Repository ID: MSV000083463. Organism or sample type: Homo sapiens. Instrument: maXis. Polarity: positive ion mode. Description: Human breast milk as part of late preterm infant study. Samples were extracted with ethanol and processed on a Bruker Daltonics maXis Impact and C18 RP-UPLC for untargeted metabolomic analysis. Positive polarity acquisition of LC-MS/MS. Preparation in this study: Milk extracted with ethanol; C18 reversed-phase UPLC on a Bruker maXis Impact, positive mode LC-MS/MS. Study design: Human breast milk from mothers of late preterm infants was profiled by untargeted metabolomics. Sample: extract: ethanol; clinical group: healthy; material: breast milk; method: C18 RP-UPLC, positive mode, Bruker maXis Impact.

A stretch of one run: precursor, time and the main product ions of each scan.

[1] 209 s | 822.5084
183.1503 ... 10
187.1064 ... 21
199.1797 ... 8
203.0524 ... 10
209.0943 ... 10
211.1444 ... 23
227.1726 ... 10
282.1815 ... 42
283.1842 ... 10
297.1573 ... 9
298.1424 ... 6
299.2089 ... 15
315.1650 ... 17
324.2281 ... 13
365.1091 ... 6
369.1717 ... 5
382.2426 ... 11
383.2422 ... 5
395.2605 ... 13
410.2400 ... 100
411.2423 ... 14
412.2378 ... 6
437.3120 ... 8
438.3241 ... 5
508.3505 ... 23
509.3498 ... 7
523.3242 ... 24
524.3296 ... 6
525.3751 ... 7
596.3407 ... 48
597.3377 ... 14
608.4064 ... 6
636.4056 ... 60
637.4122 ... 23
638.4059 ... 6
822.5081 ... 26

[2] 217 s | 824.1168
115.0860 ... 19
136.0750 ... 13
169.1316 ... 34
171.1483 ... 64
197.1282 ... 17
198.1235 ... 20
199.1440 ... 92
200.1447 ... 11
203.0529 ... 8
211.1450 ... 8
226.1173 ... 100
227.1052 ... 12
283.1300 ... 18
310.2156 ... 16
312.2274 ... 21
313.2310 ... 12
340.1854 ... 8
341.1811 ... 35
342.1780 ... 6
409.2806 ... 11
410.2457 ... 8
508.3437 ... 8
654.6684 ... 17
655.0018 ... 19
655.6649 ... 7
720.0372 ... 14
720.3754 ... 27
720.7052 ... 8
721.0404 ... 9
727.8779 ... 7
740.4447 ... 9
741.4084 ... 7
757.7339 ... 16
758.0719 ... 13
758.4030 ... 11
824.1213 ... 11

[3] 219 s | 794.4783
101.0697 ... 4
183.1479 ... 5
211.1432 ... 5
226.1178 ... 12
228.1318 ... 4
243.1075 ... 5
321.1938 ... 3
339.2009 ... 10
340.1620 ... 24
341.1644 ... 4
341.2180 ... 6
356.1935 ... 7
408.2238 ... 4
425.2501 ... 13
426.2533 ... 4
436.2200 ... 9
453.2452 ... 69
454.2474 ... 15
469.2766 ... 4
521.3081 ... 7
538.3350 ... 33
539.3361 ... 10
549.3038 ... 11
550.3048 ... 3
566.3290 ... 81
567.3320 ... 24
568.3326 ... 5
634.3917 ... 3
651.4181 ... 14
652.4227 ... 6
662.3860 ... 8
663.3896 ... 3
679.4142 ... 61
680.4165 ... 24
681.4124 ... 6
794.4779 ... 100

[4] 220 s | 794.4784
169.1333 ... 4
171.1504 ... 5
183.1492 ... 5
198.1238 ... 5
199.1441 ... 9
211.1426 ... 8
226.1172 ... 18
228.1306 ... 4
229.1551 ... 4
243.1097 ... 5
339.2025 ... 8
340.1611 ... 26
341.1631 ... 5
341.2188 ... 7
356.1949 ... 7
408.2263 ... 4
425.2514 ... 14
436.2179 ... 9
453.2457 ... 77
454.2469 ... 17
469.2781 ... 5
521.3080 ... 9
538.3351 ... 37
539.3381 ... 12
549.3025 ... 11
550.3062 ... 5
566.3297 ... 89
567.3308 ... 28
568.3336 ... 4
651.4195 ... 11
652.4236 ... 6
662.3876 ... 9
679.4128 ... 65
680.4205 ... 21
681.4094 ... 9
794.4778 ... 100

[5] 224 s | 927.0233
226.1180 ... 14
227.1038 ... 4
257.1234 ... 3
295.1748 ... 2
323.1708 ... 19
324.1722 ... 3
327.1677 ... 2
341.1819 ... 9
356.1925 ... 6
436.2567 ... 12
437.2590 ... 3
438.2349 ... 100
439.2375 ... 23
440.2424 ... 5
511.2870 ... 3
551.3202 ... 4
581.3035 ... 3
624.3723 ... 3
791.4431 ... 10
792.4462 ... 5

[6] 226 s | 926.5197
212.1386 ... 2
226.1175 ... 18
227.1021 ... 4
257.1244 ... 4
295.1767 ... 3
323.1709 ... 20
324.1718 ... 5
327.1646 ... 2
341.1815 ... 9
342.1854 ... 2
356.1924 ... 7
408.2584 ... 2
436.2543 ... 11
437.2597 ... 3
438.2345 ... 100
439.2374 ... 25
440.2425 ... 5
511.2861 ... 3
551.3151 ... 3
581.3017 ... 3
624.3721 ... 4
791.4405 ... 9
792.4443 ... 4

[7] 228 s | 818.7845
115.0853 ... 9
136.0740 ... 11
169.1325 ... 30
171.1481 ... 51
197.1273 ... 19
198.1235 ... 17
199.1429 ... 100
200.1451 ... 15
211.1432 ... 15
226.1171 ... 54
226.1533 ... 5
227.1032 ... 13
283.1279 ... 12
310.2110 ... 12
312.2275 ... 28
313.2307 ... 5
340.1856 ... 12
409.2794 ... 9
422.2387 ... 7
452.2155 ... 7
565.2947 ... 6
600.2698 ... 7
649.3344 ... 15
649.6694 ... 16
650.0045 ... 13
650.3384 ... 5
714.7086 ... 18
715.0431 ... 22
715.3771 ... 16
715.7092 ... 9
740.4310 ... 8
752.4045 ... 19
752.7394 ... 20
753.0723 ... 19
753.4039 ... 10
818.7833 ... 5

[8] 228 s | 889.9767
132.0740 ... 5
136.0753 ... 6
215.1380 ... 100
216.1404 ... 15
226.0802 ... 5
243.1065 ... 23
244.1111 ... 4
261.1213 ... 3
355.1231 ... 4
372.1496 ... 27
373.1560 ... 3
378.1998 ... 21
379.2068 ... 5
464.2272 ... 5
468.2083 ... 5
485.2329 ... 14
486.2355 ... 3
577.3071 ... 5
578.2737 ... 4
598.3188 ... 12
599.3233 ... 4
644.8350 ... 11
645.3406 ... 5
645.8436 ... 3
687.3773 ... 4
691.3567 ... 5
692.3586 ... 3
701.3802 ... 6
701.8819 ... 5
702.3782 ... 4
711.4048 ... 6
740.3718 ... 5
782.9178 ... 7
783.4103 ... 6
854.4171 ... 3
889.9667 ... 5

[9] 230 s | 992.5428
212.1377 ... 2
226.1174 ... 12
227.1044 ... 3
260.1053 ... 3
305.1617 ... 2
323.1708 ... 19
324.1711 ... 4
341.1793 ... 9
342.1850 ... 3
388.1650 ... 11
408.2624 ... 2
436.2544 ... 12
437.2590 ... 3
438.2342 ... 100
439.2372 ... 25
440.2406 ... 5
487.2339 ... 13
488.2353 ... 3
511.2862 ... 3
551.3203 ... 4
624.3666 ... 3
712.3472 ... 4
922.4834 ... 9
923.4816 ... 4
946.5359 ... 3

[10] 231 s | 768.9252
86.0960 ... 5
110.0703 ... 4
136.0748 ... 9
169.1319 ... 4
197.1298 ... 3
215.1385 ... 100
216.1417 ... 14
217.1415 ... 3
226.1187 ... 6
227.1752 ... 3
243.1345 ... 23
244.1329 ... 4
266.1199 ... 4
295.1301 ... 3
338.2093 ... 4
341.2163 ... 2
353.1880 ... 3
356.2182 ... 11
357.1754 ... 3
357.2227 ... 4
378.2044 ... 9
379.2100 ... 5
450.2105 ... 3
464.2262 ... 9
465.2238 ... 3
467.2395 ... 2
523.7902 ... 4
566.3267 ... 3
577.3033 ... 7
578.2727 ... 3
580.3222 ... 3
624.3705 ... 2
661.8656 ... 2
691.3522 ... 5
740.3702 ... 4
741.3758 ... 2

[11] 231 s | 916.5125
183.1486 ... 3
198.1231 ... 5
226.1178 ... 28
227.1204 ... 3
230.1129 ... 3
231.0966 ... 2
248.1235 ... 5
327.1661 ... 7
328.1507 ... 6
345.1766 ... 100
346.1793 ... 17
347.1812 ... 3
355.2336 ... 5
408.2610 ... 2
436.2556 ... 7
470.2431 ... 3
555.3134 ... 8
556.3167 ... 2
565.3701 ... 2
598.3018 ... 4
696.4124 ... 4
697.3719 ... 6
698.3743 ... 3
780.4260 ... 10
781.4286 ... 4
824.4706 ... 2

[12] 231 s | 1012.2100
132.0744 ... 34
169.1343 ... 22
226.0842 ... 20
243.1084 ... 96
280.1656 ... 21
298.1754 ... 21
316.1874 ... 25
372.1526 ... 100
408.2210 ... 33
426.2327 ... 60
448.2320 ... 22
485.2380 ... 80
522.7949 ... 52
523.2933 ... 50
567.2841 ... 21
598.3156 ... 47
644.8404 ... 53
645.3395 ... 31
645.8344 ... 22
687.3770 ... 25
691.3461 ... 22
701.3797 ... 40
701.8802 ... 31
711.4031 ... 27
729.4108 ... 30
735.4139 ... 74
735.9116 ... 61
763.4099 ... 62
764.4133 ... 30
782.9086 ... 31
783.4079 ... 41
817.4500 ... 22
932.0028 ... 21
986.5236 ... 21
995.5248 ... 23
1012.2117 ... 31

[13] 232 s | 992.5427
169.1341 ... 2
171.1484 ... 3
197.1306 ... 3
198.1240 ... 2
199.1428 ... 6
200.1435 ... 4
211.1424 ... 3
226.1175 ... 18
227.1047 ... 3
260.1036 ... 4
305.1571 ... 3
312.2235 ... 4
323.1723 ... 17
324.1756 ... 4
341.1826 ... 9
342.1858 ... 2
388.1663 ... 9
389.1754 ... 2
436.2559 ... 16
437.2635 ... 2
438.2349 ... 100
439.2361 ... 23
440.2445 ... 6
487.2319 ... 11
488.2361 ... 5
508.3454 ... 2
511.2967 ... 3
551.3182 ... 5
624.3679 ... 5
712.3568 ... 3
863.4778 ... 2
922.4835 ... 10
923.5031 ... 6
924.4799 ... 2
946.5258 ... 3
990.5742 ... 2

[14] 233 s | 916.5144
115.0858 ... 2
183.1483 ... 4
198.1227 ... 6
226.1177 ... 33
227.1217 ... 4
230.1131 ... 3
231.0977 ... 3
248.1239 ... 6
327.1659 ... 8
328.1512 ... 6
345.1767 ... 100
346.1796 ... 18
347.1812 ... 2
355.2338 ... 6
408.2610 ... 2
436.2567 ... 8
470.2422 ... 3
555.3140 ... 8
556.3159 ... 2
565.3703 ... 2
598.3027 ... 4
696.4111 ... 4
697.3719 ... 7
698.3759 ... 3
780.4269 ... 10
781.4300 ... 4
824.4734 ... 2

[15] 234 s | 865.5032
130.0632 ... 6
141.1011 ... 8
147.0752 ... 7
198.1228 ... 6
226.1178 ... 39
226.1528 ... 5
227.1205 ... 4
229.1538 ... 5
244.1283 ... 10
257.1225 ... 5
258.1098 ... 5
272.1753 ... 10
275.1326 ... 7
300.1697 ... 18
301.1721 ... 5
355.1617 ... 11
369.1911 ... 22
370.1940 ... 5
372.1877 ... 100
373.1898 ... 20
387.2023 ... 17
388.2062 ... 4
408.1900 ... 4
440.2666 ... 4
468.2618 ... 15
469.2632 ... 4
486.2733 ... 5
507.2586 ... 4
550.3376 ... 5
582.3262 ... 9
622.8710 ... 5
623.3708 ... 5
636.3037 ... 10
648.4464 ... 6
663.4185 ... 7
865.5009 ... 11

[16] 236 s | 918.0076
115.0852 ... 4
183.1485 ... 3
198.1225 ... 5
226.1176 ... 40
227.1195 ... 5
240.0965 ... 4
295.1771 ... 4
323.1700 ... 24
324.1727 ... 5
327.1650 ... 5
339.1647 ... 5
341.1809 ... 8
342.1847 ... 3
345.1752 ... 6
408.2609 ... 8
419.2278 ... 2
436.2560 ... 20
437.2563 ... 6
438.2345 ... 100
439.2370 ... 23
440.2440 ... 8
453.2454 ... 5
458.2608 ... 11
459.2646 ... 3
511.2867 ... 8
551.3179 ... 4
564.2785 ... 8
565.2783 ... 2
606.3586 ... 3
624.3718 ... 10
625.3745 ... 3
721.4259 ... 3
774.4147 ... 8
775.4220 ... 3
834.5027 ... 5
835.5150 ... 3

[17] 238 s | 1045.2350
132.0752 ... 22
169.1326 ... 26
197.1278 ... 32
205.1174 ... 29
243.1082 ... 84
280.1644 ... 36
298.1764 ... 34
372.1511 ... 95
408.2231 ... 24
415.2560 ... 27
426.2348 ... 54
438.2342 ... 100
439.2374 ... 29
485.2353 ... 73
572.3300 ... 62
572.8298 ... 36
598.3190 ... 40
644.8354 ... 44
645.3345 ... 33
687.3828 ... 33
701.3802 ... 43
701.8798 ... 34
711.4056 ... 25
729.4030 ... 24
782.9082 ... 54
783.4126 ... 39
783.9125 ... 24
784.9446 ... 64
785.4435 ... 58
785.9468 ... 27
862.4791 ... 59
863.4814 ... 30
880.9686 ... 22
995.5229 ... 24
996.0248 ... 32
1045.2344 ... 28

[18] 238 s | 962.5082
116.0696 ... 6
120.0791 ... 5
136.0743 ... 4
183.1485 ... 12
211.1438 ... 29
212.1449 ... 5
217.1308 ... 5
233.1281 ... 10
245.1271 ... 11
247.1399 ... 4
261.1227 ... 16
326.2066 ... 23
327.2089 ... 5
340.1841 ... 6
344.1953 ... 16
408.1917 ... 25
409.1918 ... 6
437.2360 ... 4
439.2567 ... 5
455.2490 ... 17
473.2394 ... 26
474.2440 ... 6
479.2678 ... 9
507.2585 ... 17
508.2623 ... 7
608.3101 ... 12
636.3027 ... 76
637.3066 ... 28
638.3062 ... 5
733.3547 ... 10
734.3613 ... 4
818.4445 ... 7
846.4384 ... 40
847.4396 ... 20
848.4446 ... 6
962.5067 ... 100

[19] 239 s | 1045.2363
132.0765 ... 15
169.1320 ... 14
197.1270 ... 15
205.1179 ... 14
226.0827 ... 13
243.1081 ... 50
280.1638 ... 18
298.1756 ... 20
323.1693 ... 17
372.1501 ... 48
408.2222 ... 13
415.2524 ... 15
426.2332 ... 23
438.2343 ... 100
439.2384 ... 19
448.2288 ... 12
485.2365 ... 38
572.3290 ... 25
572.8304 ... 16
598.3195 ... 21
600.3171 ... 14
644.8335 ... 18
645.3353 ... 16
701.3791 ... 17
701.8781 ... 14
711.4024 ... 13
729.4075 ... 13
782.9139 ... 18
783.4078 ... 20
784.9404 ... 18
785.4476 ... 30
862.4801 ... 28
863.4788 ... 15
933.5125 ... 12
996.0283 ... 14
1045.2427 ... 14

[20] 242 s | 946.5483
116.0701 ... 10
141.1017 ... 11
226.1185 ... 29
272.1756 ... 15
300.1704 ... 31
354.1771 ... 39
355.1790 ... 10
369.1923 ... 32
387.2029 ... 27
453.2458 ... 30
464.2567 ... 14
468.2612 ... 29
469.2632 ... 10
486.2718 ... 13
552.3159 ... 23
663.4130 ... 13
667.3882 ... 18
682.3787 ... 20
682.8784 ... 15
739.9095 ... 26
740.4109 ... 23
740.9130 ... 11
812.4425 ... 16
856.5010 ... 11
857.0009 ... 11
873.5582 ... 14
906.0335 ... 16
906.5349 ... 16
907.0370 ... 10
907.8594 ... 11
908.1926 ... 21
908.5275 ... 18
908.8615 ... 9
927.5065 ... 100
928.5100 ... 52
929.5120 ... 14

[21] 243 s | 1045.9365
141.1028 ... 12
200.1024 ... 11
201.0854 ... 12
218.1121 ... 30
226.1174 ... 30
272.1746 ... 11
300.1713 ... 30
325.1860 ... 18
354.1770 ... 40
355.1785 ... 11
369.1921 ... 30
370.1970 ... 10
387.2019 ... 30
414.2339 ... 100
415.2377 ... 24
438.2361 ... 46
453.2448 ... 33
468.2610 ... 31
486.2739 ... 16
552.3154 ... 25
613.3387 ... 21
613.8409 ... 17
662.8729 ... 14
663.3881 ... 14
856.4998 ... 11
873.5602 ... 11
888.9905 ... 16
889.5000 ... 13
906.0340 ... 18
906.5355 ... 18
907.0340 ... 13
955.5700 ... 25
956.0697 ... 21
956.5730 ... 18
965.5538 ... 12
1045.9406 ... 15

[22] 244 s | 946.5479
116.0694 ... 10
141.1010 ... 11
226.1182 ... 38
226.1545 ... 10
272.1747 ... 17
300.1699 ... 39
354.1766 ... 47
355.1782 ... 11
369.1915 ... 33
387.2025 ... 34
453.2450 ... 34
464.2572 ... 14
468.2606 ... 31
469.2647 ... 9
486.2706 ... 13
552.3160 ... 24
648.4449 ... 9
663.4147 ... 13
667.3887 ... 17
682.3777 ... 18
682.8787 ... 14
739.9092 ... 25
740.4113 ... 20
740.9118 ... 12
812.4421 ... 17
856.5000 ... 9
856.9987 ... 9
873.5563 ... 15
906.0312 ... 12
906.5353 ... 15
907.8599 ... 10
908.1933 ... 15
908.5269 ... 13
927.5065 ... 100
928.5095 ... 49
929.5112 ... 15

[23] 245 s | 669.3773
70.0661 ... 7
86.0975 ... 15
110.0691 ... 5
129.1037 ... 5
132.0760 ... 11
136.0747 ... 24
169.1327 ... 6
199.1797 ... 30
215.1380 ... 100
216.1415 ... 22
226.0838 ... 5
226.1188 ... 5
227.1750 ... 12
228.1334 ... 11
230.1133 ... 5
243.1085 ... 13
266.1240 ... 8
339.1753 ... 5
341.2136 ... 6
356.1981 ... 5
358.2324 ... 5
372.1500 ... 13
464.2214 ... 9
465.2253 ... 8
467.2270 ... 6
468.2202 ... 5
469.2760 ... 5
485.2424 ... 9
577.3118 ... 6
578.2759 ... 6
580.3129 ... 5
581.2947 ... 5
581.7613 ... 10
598.3162 ... 10
621.9601 ... 6
622.0294 ... 37

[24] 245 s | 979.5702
141.1012 ... 9
215.1381 ... 100
216.1404 ... 11
226.1175 ... 25
272.1755 ... 13
300.1698 ... 26
354.1765 ... 37
355.1797 ... 8
369.1917 ... 27
387.2021 ... 26
453.2456 ... 27
468.2605 ... 27
486.2707 ... 12
513.7896 ... 14
552.3162 ... 22
563.3240 ... 9
663.4097 ... 11
682.3781 ... 14
682.8785 ... 11
766.4591 ... 13
789.4437 ... 20
789.9459 ... 19
812.4414 ... 14
856.4992 ... 9
857.0002 ... 11
873.5587 ... 11
906.0322 ... 16
906.5342 ... 17
907.0352 ... 10
907.8586 ... 9
908.1920 ... 16
908.5272 ... 14
955.5676 ... 20
956.0701 ... 23
956.5709 ... 14
979.5703 ... 9

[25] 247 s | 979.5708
141.1017 ... 11
215.1385 ... 100
216.1419 ... 11
226.1177 ... 57
272.1752 ... 14
300.1700 ... 30
327.1670 ... 12
354.1774 ... 44
355.1804 ... 11
355.2333 ... 17
369.1921 ... 36
387.2022 ... 28
440.2553 ... 11
453.2464 ... 29
458.2616 ... 93
459.2648 ... 22
468.2605 ... 28
486.2700 ... 12
513.7905 ... 13
552.3156 ... 24
663.4097 ... 11
668.3997 ... 10
682.3779 ... 15
766.4590 ... 14
789.4451 ... 18
789.9451 ... 16
806.4326 ... 16
806.9346 ... 10
812.4426 ... 14
856.4986 ... 10
873.5568 ... 13
906.0310 ... 12
906.5325 ... 15
908.1955 ... 12
955.5698 ... 13
956.0722 ... 17

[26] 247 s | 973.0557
183.1482 ... 3
198.1230 ... 5
226.1180 ... 34
227.1204 ... 4
233.1489 ... 2
327.1656 ... 13
328.1688 ... 2
343.1971 ... 3
355.2335 ... 7
361.2086 ... 3
408.2603 ... 2
436.2555 ... 8
437.2584 ... 2
440.2505 ... 9
441.2386 ... 5
458.2611 ... 100
459.2643 ... 24
460.2664 ... 4
470.2433 ... 3
565.3704 ... 3
598.3029 ... 4
668.3987 ... 11
669.3995 ... 4
696.4130 ... 5
697.3718 ... 8
698.3763 ... 3
824.4716 ... 3
893.5109 ... 15
894.5132 ... 7
952.5318 ... 5
953.5330 ... 2

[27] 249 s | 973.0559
183.1482 ... 3
198.1233 ... 5
226.1180 ... 39
227.1211 ... 5
233.1491 ... 2
327.1659 ... 14
328.1676 ... 2
343.1955 ... 3
355.2335 ... 6
361.2076 ... 3
408.2607 ... 2
436.2557 ... 9
437.2574 ... 2
440.2505 ... 9
441.2384 ... 6
458.2610 ... 100
459.2644 ... 23
460.2685 ... 4
470.2424 ... 3
565.3701 ... 3
598.3028 ... 5
668.3987 ... 10
669.3991 ... 4
696.4112 ... 4
697.3715 ... 7
698.3745 ... 3
824.4716 ... 3
893.5107 ... 12
894.5132 ... 6
952.5305 ... 5
953.5372 ... 3

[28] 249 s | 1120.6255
197.1277 ... 27
199.1799 ... 58
205.1184 ... 28
227.1744 ... 55
280.1657 ... 30
298.1755 ... 29
341.2194 ... 39
372.1496 ... 33
408.2233 ... 26
415.2551 ... 38
426.2350 ... 59
469.2762 ... 32
485.2374 ... 34
572.3301 ... 57
572.8342 ... 30
581.2888 ... 29
598.3225 ... 73
666.3603 ... 30
711.4057 ... 56
729.4092 ... 26
757.9199 ... 42
758.4217 ... 33
784.9477 ... 100
785.4470 ... 90
785.9446 ... 33
814.4626 ... 47
814.9667 ... 48
824.4906 ... 33
862.4821 ... 73
863.4835 ... 40
866.4763 ... 33
895.9960 ... 59
896.4966 ... 54
896.9960 ... 28
1109.1093 ... 26
1120.6227 ... 59

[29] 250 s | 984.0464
101.0698 ... 15
141.1004 ... 5
183.1470 ... 9
199.1801 ... 12
204.0846 ... 6
211.1428 ... 5
215.1373 ... 16
226.1179 ... 59
227.1237 ... 9
227.1740 ... 15
327.1655 ... 22
343.2083 ... 6
354.1742 ... 10
355.2336 ... 30
356.2360 ... 6
438.2321 ... 6
440.2510 ... 15
441.2391 ... 11
458.2595 ... 100
459.2650 ... 36
460.2659 ... 6
468.2630 ... 7
480.2447 ... 14
481.2461 ... 5
552.3125 ... 5
668.3952 ... 11
669.3926 ... 5
697.3704 ... 5
806.4352 ... 21
806.9301 ... 18
807.4345 ... 9
870.4604 ... 9
893.5070 ... 6
894.5078 ... 5
915.4847 ... 11
984.0474 ... 41

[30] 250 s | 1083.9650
226.1178 ... 41
233.1282 ... 12
261.1232 ... 20
272.1756 ... 12
300.1712 ... 27
325.1862 ... 28
331.1950 ... 18
345.1760 ... 25
354.1766 ... 55
355.1775 ... 13
369.1913 ... 33
376.1890 ... 16
387.2019 ... 30
396.2234 ... 18
453.2447 ... 45
468.2607 ... 33
486.2707 ... 15
527.3181 ... 100
528.3215 ... 31
552.3133 ... 35
553.3201 ... 13
663.4054 ... 14
669.8828 ... 21
670.3827 ... 16
856.5059 ... 16
857.0020 ... 13
873.5561 ... 12
906.0336 ... 21
906.5364 ... 26
907.0341 ... 12
945.5388 ... 16
946.0374 ... 14
955.5686 ... 31
956.0707 ... 26
956.5731 ... 20
1083.9670 ... 15

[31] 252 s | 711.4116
70.0654 ... 8
101.0710 ... 4
120.0772 ... 5
183.1481 ... 8
187.1068 ... 100
188.1092 ... 7
198.1218 ... 6
209.0886 ... 8
211.1437 ... 16
226.1191 ... 20
227.1240 ... 4
228.1329 ... 3
233.1626 ... 8
243.1058 ... 4
261.1576 ... 5
282.1787 ... 10
297.1533 ... 10
298.1486 ... 6
299.2086 ... 6
312.1637 ... 3
315.1698 ... 4
332.1916 ... 7
340.1583 ... 21
357.1927 ... 3
410.2388 ... 14
425.2510 ... 9
426.2548 ... 6
453.2432 ... 28
454.2501 ... 6
523.3223 ... 6
538.3414 ... 7
549.2974 ... 4
566.3292 ... 19
567.3295 ... 6
596.3390 ... 10
600.3186 ... 4

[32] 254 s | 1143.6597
226.1177 ... 7
233.1275 ... 26
261.1224 ... 57
262.1256 ... 10
279.1333 ... 9
300.1699 ... 10
354.1770 ... 17
369.1916 ... 12
376.1863 ... 100
377.1893 ... 22
387.2024 ... 11
453.2454 ... 18
468.2607 ... 18
475.2545 ... 18
486.2711 ... 8
552.3136 ... 22
553.3173 ... 6
663.4030 ... 6
856.4987 ... 10
857.0005 ... 10
857.5012 ... 5
873.5570 ... 6
900.5258 ... 6
901.0275 ... 6
906.0328 ... 18
906.5342 ... 18
907.0356 ... 10
927.4935 ... 7
955.5671 ... 26
956.0685 ... 27
956.5706 ... 16
957.0727 ... 7
1085.6265 ... 7
1086.1263 ... 8
1086.6279 ... 6
1143.6593 ... 78

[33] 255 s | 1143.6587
226.1180 ... 8
233.1276 ... 27
261.1225 ... 58
262.1257 ... 9
279.1334 ... 9
300.1697 ... 10
354.1769 ... 17
369.1922 ... 12
376.1863 ... 100
377.1896 ... 20
387.2026 ... 11
453.2461 ... 18
468.2605 ... 17
469.2634 ... 5
475.2542 ... 17
476.2582 ... 5
486.2705 ... 8
552.3145 ... 22
553.3169 ... 6
663.4036 ... 6
712.9340 ... 5
856.4985 ... 9
857.0010 ... 8
873.5585 ... 5
900.5251 ... 5
906.0331 ... 15
906.5350 ... 15
907.0353 ... 8
927.4951 ... 6
955.5668 ... 21
956.0688 ... 21
956.5685 ... 12
957.0738 ... 6
1085.6266 ... 5
1086.1261 ... 6
1143.6594 ... 49

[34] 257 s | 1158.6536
199.1799 ... 85
215.1382 ... 90
227.1744 ... 100
313.1873 ... 48
340.2571 ... 28
378.2023 ... 54
415.2580 ... 29
426.2369 ... 37
426.2661 ... 41
454.3019 ... 23
485.2368 ... 26
572.3278 ... 42
572.8300 ... 23
598.3204 ... 21
711.4043 ... 44
784.9445 ... 52
785.4459 ... 62
785.9492 ... 30
814.4611 ... 32
814.9627 ... 22
824.4880 ... 30
862.4781 ... 54
871.0022 ... 34
871.5040 ... 35
937.5717 ... 23
952.5386 ... 45
953.0409 ... 37
953.5417 ... 26
954.5064 ... 22
1052.0868 ... 31
1052.5840 ... 46
1053.0844 ... 26
1143.6555 ... 76
1144.6555 ... 53
1145.6639 ... 22
1158.6532 ... 65

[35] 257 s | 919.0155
86.0956 ... 45
136.0742 ... 42
169.1327 ... 49
172.1077 ... 27
183.1480 ... 45
197.1269 ... 39
200.1019 ... 56
205.1170 ... 64
211.1441 ... 36
227.1750 ... 23
230.1121 ... 38
252.1064 ... 23
280.1649 ... 73
282.1811 ... 35
296.1629 ... 24
298.1754 ... 40
313.1870 ... 100
365.2046 ... 38
381.2484 ... 24
408.2251 ... 23
409.2439 ... 58
413.7319 ... 29
426.2352 ... 52
426.2706 ... 53
448.2296 ... 41
470.2745 ... 28
519.2689 ... 22
522.3331 ... 23
539.3534 ... 25
572.3278 ... 78
572.8322 ... 45
666.3577 ... 22
729.4053 ... 51
862.4799 ... 70
863.4828 ... 31
914.0113 ... 24

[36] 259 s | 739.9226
70.0651 ... 3
86.0964 ... 5
101.0704 ... 4
120.0799 ... 3
177.1010 ... 6
183.1472 ... 4
187.1069 ... 100
188.1096 ... 11
205.0962 ... 9
209.0910 ... 6
211.1428 ... 7
215.1395 ... 5
226.1177 ... 12
282.1821 ... 6
297.1549 ... 8
298.1385 ... 6
299.2065 ... 4
312.1646 ... 3
315.1655 ... 3
318.1812 ... 6
332.1971 ... 4
340.1607 ... 16
341.1656 ... 4
410.2392 ... 13
411.2425 ... 4
425.2527 ... 6
453.2461 ... 20
454.2478 ... 4
523.3244 ... 3
538.3323 ... 3
549.3066 ... 3
566.3286 ... 13
567.3296 ... 4
596.3426 ... 10
597.3378 ... 4
709.4247 ... 3

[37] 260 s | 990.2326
136.0747 ... 7
215.1381 ... 100
216.1410 ... 12
378.2019 ... 25
379.2055 ... 6
390.2296 ... 6
425.7478 ... 16
426.2492 ... 7
455.2716 ... 7
464.2253 ... 4
482.2898 ... 11
482.7915 ... 6
538.8318 ... 9
539.3322 ... 5
577.3091 ... 4
595.3734 ... 3
691.3525 ... 4
716.4240 ... 4
740.3718 ... 5
780.9464 ... 7
781.4487 ... 6
781.9473 ... 3
837.4901 ... 5
837.9891 ... 5
850.4906 ... 4
854.4153 ... 3
864.1659 ... 4
864.5002 ... 4
864.8359 ... 3
894.0307 ... 4
894.5319 ... 5
918.8572 ... 4
950.5736 ... 4
951.0768 ... 4
954.5052 ... 3
963.5729 ... 3

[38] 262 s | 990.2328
86.0961 ... 4
136.0746 ... 7
215.1384 ... 100
216.1413 ... 11
261.1220 ... 3
378.2023 ... 22
379.2047 ... 7
390.2303 ... 8
390.7319 ... 3
425.7474 ... 20
426.2502 ... 11
426.7508 ... 3
455.2725 ... 9
464.2254 ... 5
482.2899 ... 13
482.7907 ... 7
538.8315 ... 9
539.3345 ... 6
577.3093 ... 4
595.3768 ... 3
691.3535 ... 4
716.4269 ... 3
716.9246 ... 3
740.3750 ... 5
780.9465 ... 6
781.4501 ... 6
837.4869 ... 5
837.9916 ... 4
850.4933 ... 4
854.4140 ... 3
864.5018 ... 3
894.0316 ... 3
894.5348 ... 4
951.0741 ... 3
954.5085 ... 3
963.5756 ... 3

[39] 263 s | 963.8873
116.0691 ... 12
136.0742 ... 4
157.1327 ... 4
185.1281 ... 5
226.1171 ... 18
233.1273 ... 46
234.1304 ... 7
243.1444 ... 6
261.1224 ... 68
262.1245 ... 10
279.1321 ... 12
282.1783 ... 4
323.1711 ... 22
354.1765 ... 23
355.1799 ... 5
376.1860 ... 100
377.1892 ... 22
438.2343 ... 6
453.2452 ... 15
454.2569 ... 6
475.2554 ... 10
507.2910 ... 6
533.3035 ... 4
552.3135 ... 12
663.3907 ... 4
711.4128 ... 5
744.4267 ... 6
744.7633 ... 5
784.9548 ... 4
805.8093 ... 4
873.5553 ... 4
889.5232 ... 16
890.0252 ... 15
890.5253 ... 9
905.4919 ... 9
906.4922 ... 6

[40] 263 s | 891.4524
115.0859 ... 3
120.0801 ... 6
198.1226 ... 6
226.1173 ... 32
227.1204 ... 4
233.1279 ... 3
243.1079 ... 6
244.0922 ... 5
245.1279 ... 2
261.1197 ... 13
318.1444 ... 5
341.1444 ... 15
342.1487 ... 2
344.1950 ... 3
358.1715 ... 100
359.1747 ... 19
360.1764 ... 3
408.1913 ... 4
437.2184 ... 3
465.2125 ... 4
471.2559 ... 7
472.2557 ... 2
473.2386 ... 5
507.2624 ... 3
578.2972 ... 4
636.3010 ... 7
637.3052 ... 2
675.3496 ... 2
683.3752 ... 2
788.4328 ... 2
846.4401 ... 12
847.4442 ... 6
